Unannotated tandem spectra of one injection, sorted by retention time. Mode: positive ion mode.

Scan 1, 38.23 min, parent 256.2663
-----
221.1721 : 100.00
239.2769 : 76.76
152.0815 : 56.01
197.0795 : 37.62
211.1258 : 34.18
105.1358 : 32.84
208.2550 : 23.62
177.0312 : 21.83
101.1094 : 21.77
158.1494 : 21.11
188.2293 : 16.60
206.0840 : 16.25
148.1286 : 15.67
224.0839 : 15.27
-----

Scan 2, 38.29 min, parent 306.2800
-----
288.3261 : 100.00
270.3322 : 19.48
253.2461 : 11.91
232.2696 : 11.00
235.1390 : 8.98
265.1160 : 7.52
138.1664 : 7.13
218.1507 : 7.10
192.0782 : 6.34
246.7180 : 5.19
260.1848 : 4.62
258.2589 : 4.51
-----

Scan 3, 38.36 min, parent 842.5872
-----
824.7649 : 100.00
823.7036 : 60.11
752.5720 : 55.52
784.4221 : 43.06
657.6117 : 36.39
757.1615 : 36.23
822.2213 : 32.73
798.8093 : 31.91
586.8502 : 31.83
505.6638 : 26.69
755.5105 : 24.32
659.3633 : 24.26
352.1309 : 23.25
563.5938 : 21.39
757.8811 : 19.74
699.4823 : 18.89
812.7488 : 18.84
683.7474 : 18.59
585.5597 : 18.43
786.5786 : 18.02
622.5682 : 17.73
687.5543 : 16.93
727.2546 : 16.83
779.4425 : 15.93
820.5502 : 14.93
599.5369 : 14.43
321.0766 : 14.23
537.4735 : 14.11
-----

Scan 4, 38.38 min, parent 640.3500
-----
640.3580 : 100.00
584.2965 : 62.74
355.1967 : 29.98
354.1942 : 26.37
583.2915 : 24.04
356.1986 : 18.32
353.1908 : 8.68
528.2327 : 8.62
527.2291 : 7.24
165.0328 : 4.57
299.1349 : 3.80
298.1306 : 3.39
-----

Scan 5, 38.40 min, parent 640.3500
-----
584.3580 : 100.00
583.3413 : 42.43
623.5856 : 26.03
585.2958 : 8.43
622.8447 : 7.06
354.1885 : 5.62
356.2526 : 5.48
355.3084 : 5.40
315.3646 : 4.74
528.3213 : 4.10
-----

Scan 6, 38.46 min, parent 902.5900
-----
603.6564 : 100.00
784.3778 : 75.73
885.1448 : 66.55
768.2726 : 44.65
857.7148 : 42.55
824.3815 : 39.58
355.1517 : 36.94
830.2805 : 34.03
867.8197 : 32.20
751.7947 : 27.95
885.9879 : 27.88
587.6823 : 27.15
846.3499 : 26.25
706.5068 : 24.95
783.3756 : 24.62
663.1647 : 22.12
602.5204 : 22.02
666.5022 : 20.53
762.6161 : 17.71
649.3719 : 17.40
883.0946 : 17.37
605.0461 : 15.22
808.6591 : 14.72
252.2170 : 14.32
575.5542 : 13.07
779.9692 : 11.21
612.5453 : 9.03
605.8551 : 8.92
-----

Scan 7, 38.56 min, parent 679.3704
-----
661.4597 : 100.00
662.6499 : 43.66
657.4498 : 27.79
644.3492 : 27.60
365.3062 : 23.30
309.1797 : 22.69
358.0953 : 21.97
600.6925 : 18.82
485.4286 : 18.30
605.4027 : 15.55
594.1089 : 15.34
353.3374 : 12.92
595.5372 : 12.59
623.3952 : 11.77
493.6716 : 11.36
395.3099 : 10.84
635.6802 : 10.32
554.3495 : 8.71
475.4277 : 8.14
651.4038 : 6.90
-----

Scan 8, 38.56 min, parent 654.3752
-----
637.3109 : 100.00
311.2969 : 32.30
581.2493 : 10.14
525.1967 : 7.71
598.2198 : 4.88
548.3246 : 4.60
495.4240 : 4.05
-----

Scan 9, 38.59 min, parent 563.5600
-----
282.2779 : 100.00
546.7389 : 22.30
545.5891 : 14.47
547.5861 : 6.71
491.5569 : 6.11
280.2904 : 5.75
539.8742 : 5.71
282.9824 : 4.72
265.2715 : 4.29
-----

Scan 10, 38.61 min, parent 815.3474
-----
194.9525 : 100.00
797.6112 : 15.97
798.5812 : 12.74
753.3065 : 5.00
312.2787 : 4.09
-----

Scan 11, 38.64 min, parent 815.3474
-----
194.9316 : 100.00
798.6016 : 17.07
797.5205 : 12.81
559.6510 : 7.98
311.2900 : 7.65
746.5160 : 4.37
673.5184 : 4.25
-----

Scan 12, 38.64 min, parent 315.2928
-----
187.1126 : 100.00
184.1964 : 56.49
196.0184 : 53.08
191.8035 : 52.38
-----

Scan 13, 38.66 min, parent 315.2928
-----
297.3265 : 100.00
298.2075 : 17.57
243.1733 : 11.96
147.1874 : 8.04
186.9948 : 7.90
241.2460 : 7.68
175.1797 : 7.40
284.8091 : 7.08
269.1200 : 6.48
283.2933 : 6.10
233.2601 : 6.08
149.0405 : 5.51
259.2027 : 5.15
299.0947 : 5.12
229.2326 : 4.93
255.1295 : 4.86
-----

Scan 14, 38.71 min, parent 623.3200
-----
623.3228 : 100.00
434.1613 : 19.79
433.1581 : 9.55
435.1638 : 9.28
244.9995 : 2.67
147.1182 : 2.40
377.0938 : 2.04
378.0976 : 2.02
148.1216 : 1.63
295.1121 : 1.45
296.1146 : 0.89
379.0983 : 0.85
-----

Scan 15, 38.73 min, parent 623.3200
-----
567.2404 : 100.00
417.1577 : 56.78
623.3231 : 56.28
566.1913 : 31.78
511.2116 : 31.17
434.1440 : 27.31
510.2622 : 19.46
433.1542 : 18.27
435.1562 : 11.11
361.0897 : 8.75
336.1601 : 7.64
272.1912 : 7.40
337.1481 : 6.45
273.1737 : 6.10
335.1329 : 5.78
454.1534 : 4.92
241.2143 : 4.68
242.1543 : 4.54
280.0398 : 4.49
-----

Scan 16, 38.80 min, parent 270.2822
-----
158.0980 : 100.00
252.1698 : 22.27
228.2207 : 14.88
253.1687 : 14.40
234.2836 : 5.43
217.2739 : 5.35
210.1112 : 4.63
235.2421 : 4.33
-----

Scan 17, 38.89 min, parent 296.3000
-----
279.2608 : 100.00
261.2594 : 48.22
243.2308 : 25.27
226.1764 : 8.58
265.3066 : 8.50
278.2743 : 6.46
198.2421 : 5.83
212.1780 : 5.18
170.1371 : 4.99
142.0797 : 4.83
184.0930 : 4.80
225.1394 : 4.04
-----

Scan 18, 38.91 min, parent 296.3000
-----
279.2600 : 100.00
261.2544 : 46.97
243.2146 : 25.68
184.1361 : 8.95
278.3443 : 8.24
240.1596 : 6.79
170.0564 : 6.15
247.2443 : 5.86
142.1277 : 5.09
226.2298 : 4.82
198.2302 : 4.56
212.2212 : 4.16
-----

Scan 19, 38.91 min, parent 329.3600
-----
98.9851 : 100.00
195.0376 : 39.84
329.3633 : 35.42
174.9937 : 27.51
268.2657 : 21.02
176.9905 : 15.62
268.9509 : 7.61
-----

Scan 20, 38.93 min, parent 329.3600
-----
252.9922 : 100.00
251.0376 : 47.49
311.1412 : 35.38
175.0246 : 10.64
312.3178 : 8.90
177.0798 : 7.52
189.2323 : 7.42
284.3228 : 5.37
187.1128 : 4.21
-----

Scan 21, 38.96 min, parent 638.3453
-----
582.2444 : 100.00
353.1902 : 45.42
354.1939 : 35.41
526.1852 : 28.69
393.0899 : 26.54
394.0936 : 16.23
165.0325 : 12.36
581.2294 : 9.67
337.0273 : 9.65
525.1804 : 8.99
581.3038 : 7.79
297.1264 : 7.53
469.1235 : 4.39
241.0645 : 4.13
-----

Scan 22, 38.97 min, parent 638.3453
-----
582.2877 : 100.00
581.3506 : 36.13
621.3609 : 17.65
638.3531 : 17.13
353.2599 : 10.80
354.1731 : 5.55
526.1898 : 5.18
-----

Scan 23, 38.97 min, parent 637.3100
-----
637.3022 : 100.00
581.2451 : 99.41
353.1912 : 27.47
525.1840 : 22.46
393.0906 : 10.44
581.3281 : 6.45
-----

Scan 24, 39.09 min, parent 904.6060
-----
887.5504 : 100.00
621.5333 : 64.06
896.1182 : 48.90
311.7738 : 28.49
838.3262 : 25.59
312.3739 : 25.39
711.1149 : 22.56
497.3246 : 20.72
646.0298 : 18.79
233.2078 : 18.65
846.2103 : 18.29
313.3344 : 17.05
820.7820 : 16.65
620.2455 : 13.26
662.2018 : 13.22
630.6007 : 12.59
886.2129 : 12.13
443.4309 : 11.36
832.3612 : 10.76
859.4642 : 10.08
429.2651 : 9.87
830.4539 : 9.82
605.8695 : 9.21
889.8936 : 8.87
802.9305 : 7.57
874.8267 : 5.87
771.6292 : 5.33
718.3326 : 4.06
-----

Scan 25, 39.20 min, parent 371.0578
-----
328.9656 : 100.00
355.1317 : 46.00
353.0417 : 33.18
195.0615 : 24.23
259.2153 : 12.68
294.9940 : 12.18
310.9361 : 7.57
354.1636 : 4.80
147.0499 : 4.29
-----

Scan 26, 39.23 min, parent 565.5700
-----
509.2116 : 100.00
282.2456 : 49.78
284.2976 : 31.01
335.1799 : 12.93
271.2648 : 8.81
453.1234 : 8.26
281.3298 : 6.23
309.2913 : 5.65
279.1782 : 5.59
215.1025 : 4.07
-----

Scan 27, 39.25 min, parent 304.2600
-----
286.2211 : 100.00
287.2434 : 64.65
268.3060 : 47.64
178.1631 : 30.20
128.0211 : 26.30
257.2462 : 24.42
215.0999 : 20.57
225.0124 : 20.07
269.1209 : 19.51
141.0793 : 17.03
205.2018 : 15.57
223.0393 : 14.37
177.2008 : 13.93
163.1508 : 13.02
192.2383 : 12.31
98.1230 : 11.96
248.0610 : 10.86
285.2823 : 9.34
-----

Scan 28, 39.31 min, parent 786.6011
-----
769.6719 : 100.00
311.2893 : 61.82
769.0210 : 10.68
443.3896 : 5.40
-----

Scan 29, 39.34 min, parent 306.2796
-----
288.2898 : 100.00
289.3050 : 89.75
208.2493 : 39.65
287.3060 : 37.63
152.1335 : 33.47
260.3043 : 32.04
236.1141 : 31.59
243.9307 : 31.17
298.8695 : 26.23
194.1749 : 22.50
250.2935 : 21.32
177.0170 : 20.20
271.1146 : 13.39
124.1074 : 12.69
-----

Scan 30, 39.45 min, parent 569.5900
-----
285.2621 : 100.00
286.2830 : 56.35
284.2990 : 48.44
552.5095 : 6.68
-----

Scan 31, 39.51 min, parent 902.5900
-----
311.2188 : 100.00
603.5627 : 22.56
885.6053 : 10.59
768.4010 : 5.15
857.5946 : 4.71
-----

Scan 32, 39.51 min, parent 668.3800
-----
623.3224 : 100.00
511.1952 : 27.83
510.1933 : 16.83
622.3181 : 12.29
567.2590 : 11.02
336.1834 : 4.53
455.1325 : 4.37
-----

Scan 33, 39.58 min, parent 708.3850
-----
621.4166 : 100.00
663.4828 : 32.37
667.2534 : 20.76
690.4581 : 7.07
291.3213 : 5.77
292.2978 : 5.14
-----

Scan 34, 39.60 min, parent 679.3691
-----
662.4651 : 100.00
651.6971 : 98.45
271.1142 : 52.18
579.2151 : 40.24
637.4834 : 39.27
442.2776 : 38.11
339.2519 : 29.62
321.1974 : 16.80
652.4734 : 15.09
312.2722 : 14.68
545.3877 : 12.78
-----

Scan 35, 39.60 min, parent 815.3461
-----
195.0377 : 100.00
116.9690 : 32.15
184.0750 : 22.34
-----

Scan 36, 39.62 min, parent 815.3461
-----
195.0003 : 100.00
797.4559 : 10.32
630.6210 : 5.28
-----

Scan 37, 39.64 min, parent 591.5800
-----
308.3108 : 100.00
531.3394 : 63.33
574.4661 : 54.97
573.5933 : 54.86
450.2454 : 42.95
535.2618 : 28.43
582.2416 : 23.69
306.3747 : 21.80
449.2162 : 21.35
451.0112 : 17.73
572.9268 : 12.75
526.2877 : 12.70
547.8029 : 12.41
473.9213 : 12.13
465.3685 : 11.82
497.4331 : 10.68
513.4131 : 10.06
463.4044 : 9.90
211.1293 : 9.15
550.6096 : 8.79
418.4812 : 8.24
412.2980 : 7.55
545.3611 : 7.55
273.3307 : 7.06
283.0945 : 6.93
556.1302 : 6.79
525.4403 : 6.78
293.1966 : 6.78
-----

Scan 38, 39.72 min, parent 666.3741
-----
621.3158 : 100.00
509.1898 : 38.04
565.2532 : 15.60
335.1801 : 10.76
279.1168 : 8.35
271.2079 : 6.13
453.1279 : 6.09
433.1575 : 4.02
-----

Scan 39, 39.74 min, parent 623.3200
-----
623.3228 : 100.00
434.1610 : 20.08
433.1581 : 11.75
435.1639 : 10.60
147.1182 : 3.04
378.0980 : 2.46
377.0949 : 2.20
244.9997 : 2.13
295.1122 : 1.60
148.1214 : 1.38
296.1150 : 1.24
189.1659 : 1.16
190.1689 : 1.01
321.0309 : 0.93
379.1002 : 0.90
-----

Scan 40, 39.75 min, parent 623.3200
-----
434.1771 : 100.00
567.2979 : 66.13
433.1879 : 58.38
566.3058 : 31.14
510.2568 : 26.08
435.1577 : 25.54
511.2403 : 24.37
417.1761 : 12.48
377.0909 : 10.85
378.1315 : 10.64
454.2101 : 7.98
509.2189 : 7.15
336.1859 : 6.60
280.1433 : 5.46
337.2795 : 5.32
321.1143 : 5.13
352.2485 : 5.12
272.2548 : 5.10
296.1223 : 5.01
279.1042 : 4.87
351.2392 : 4.53
295.1682 : 4.49
565.4454 : 4.36
242.1411 : 4.23
215.0804 : 4.14
245.0373 : 4.07
-----

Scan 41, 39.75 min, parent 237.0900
-----
195.0378 : 100.00
116.9690 : 68.65
134.9797 : 11.36
-----

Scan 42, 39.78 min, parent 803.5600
-----
219.1040 : 100.00
220.1238 : 79.93
786.4442 : 67.72
221.1730 : 16.35
729.9178 : 10.42
761.0713 : 6.20
730.5918 : 5.83
785.2170 : 5.64
561.2976 : 5.29
233.1616 : 5.23
714.8536 : 5.19
203.1201 : 5.04
506.1780 : 4.82
473.9567 : 4.21
519.9219 : 4.15
-----

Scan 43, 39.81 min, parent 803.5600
-----
219.1313 : 100.00
220.1092 : 72.71
786.5410 : 63.13
785.7234 : 23.66
730.4951 : 17.77
221.1547 : 13.33
784.4718 : 7.12
407.2656 : 6.33
729.6606 : 6.03
204.1487 : 5.95
618.8485 : 5.67
775.7075 : 5.66
675.8251 : 5.26
673.6268 : 5.20
520.3395 : 4.76
203.0983 : 4.21
763.1067 : 4.18
-----

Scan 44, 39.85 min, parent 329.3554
-----
98.9851 : 100.00
195.0379 : 23.44
268.2662 : 19.85
174.9939 : 18.09
176.9899 : 7.34
116.9691 : 6.20
-----

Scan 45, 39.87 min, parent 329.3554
-----
252.9867 : 100.00
250.9223 : 46.19
311.2073 : 15.32
268.2948 : 13.29
175.0215 : 12.06
269.1969 : 9.72
253.9559 : 7.77
312.0629 : 7.70
252.0515 : 5.95
-----

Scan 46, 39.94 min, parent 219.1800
-----
219.1763 : 100.00
141.0017 : 24.77
105.0457 : 3.47
95.0501 : 2.79
203.1450 : 1.66
-----

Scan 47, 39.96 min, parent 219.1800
-----
141.0623 : 100.00
201.1945 : 67.14
173.1585 : 36.99
163.1024 : 28.71
159.1319 : 16.77
203.1351 : 13.46
97.0927 : 13.00
135.0976 : 11.98
149.1976 : 11.38
161.0550 : 7.99
109.0669 : 7.58
77.1018 : 5.61
95.0387 : 4.05
-----

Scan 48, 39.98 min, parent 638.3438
-----
582.2501 : 100.00
526.1879 : 24.77
581.2466 : 12.61
525.1835 : 8.48
393.0891 : 7.54
394.0943 : 6.77
-----

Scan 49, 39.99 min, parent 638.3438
-----
582.2751 : 100.00
621.4068 : 20.92
581.2699 : 18.10
583.2068 : 4.64
-----

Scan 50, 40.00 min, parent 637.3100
-----
581.2481 : 100.00
637.3097 : 57.81
525.1846 : 20.15
393.0901 : 7.26
-----

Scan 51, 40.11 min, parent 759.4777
-----
184.0749 : 100.00
314.3066 : 20.53
185.0791 : 9.14
299.0645 : 7.07
582.4659 : 5.16
164.1758 : 4.28
693.3173 : 4.25
349.9273 : 4.13
237.0373 : 4.12
95.1221 : 4.06
-----

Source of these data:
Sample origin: Mus musculus
Acquired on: LTQ Orbitrap Velos
Preparation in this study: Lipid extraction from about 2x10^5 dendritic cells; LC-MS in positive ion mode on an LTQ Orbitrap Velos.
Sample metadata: material: dendritic cells; method: lipidomics, positive mode, LTQ Orbitrap Velos; time: 24 h; treatment: mock inoculum
Dataset: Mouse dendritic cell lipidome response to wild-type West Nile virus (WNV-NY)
